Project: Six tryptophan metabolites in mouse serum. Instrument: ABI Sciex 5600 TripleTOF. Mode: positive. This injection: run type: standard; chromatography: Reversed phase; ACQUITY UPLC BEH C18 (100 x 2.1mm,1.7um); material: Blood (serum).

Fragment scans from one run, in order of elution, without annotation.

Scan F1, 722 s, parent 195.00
<moz>67.054 77.038 79.053 95.047 121.032 135.078 135.116 137.060 149.066 163.077 167.069 177.086</moz>
<RelativeIntensity>53 43 11 54 61 14 28 21 30 23 100 16</RelativeIntensity>

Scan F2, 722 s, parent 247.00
<moz>57.032 135.080 176.139 201.083 229.133</moz>
<RelativeIntensity>14 88 100 80 86</RelativeIntensity>

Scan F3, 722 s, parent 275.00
<moz>257.263</moz>
<RelativeIntensity>100</RelativeIntensity>

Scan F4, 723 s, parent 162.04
<moz>58.947 70.064 73.029 76.953 115.964 116.066 116.076 143.968 144.066 146.093</moz>
<RelativeIntensity>4 8 100 3 10 35 14 7 4 7</RelativeIntensity>

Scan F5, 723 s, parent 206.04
<moz>206.098</moz>
<RelativeIntensity>100</RelativeIntensity>

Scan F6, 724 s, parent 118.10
<moz>55.934 58.064 59.073 59.931 71.929 72.935 76.934 89.940</moz>
<RelativeIntensity>31 73 23 7 21 100 10 22</RelativeIntensity>

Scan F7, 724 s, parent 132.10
<moz>51.939 55.937 62.928 62.982 71.927 71.936 72.929 72.937 73.937 89.938 90.901 90.914 90.935 103.952 103.961 113.951 113.964</moz>
<RelativeIntensity>7 40 68 15 22 12 54 100 70 37 66 22 31 31 14 10 5</RelativeIntensity>

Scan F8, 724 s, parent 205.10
<moz>144.096 149.024</moz>
<RelativeIntensity>100 23</RelativeIntensity>

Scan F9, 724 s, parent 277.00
<moz>69.037 107.050 147.080 170.111 192.024 235.169</moz>
<RelativeIntensity>7 32 100 31 33 24</RelativeIntensity>

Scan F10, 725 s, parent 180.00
<moz>120.949</moz>
<RelativeIntensity>100</RelativeIntensity>

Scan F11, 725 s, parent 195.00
<moz>51.022 65.040 67.054 77.036 79.053 95.048 121.029 121.062 135.045 136.047 149.063 161.102 163.078 167.072</moz>
<RelativeIntensity>9 21 5 23 29 32 22 29 30 23 96 25 100 72</RelativeIntensity>

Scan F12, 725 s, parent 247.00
<moz>124.086 147.080 148.063 183.120</moz>
<RelativeIntensity>61 44 100 25</RelativeIntensity>
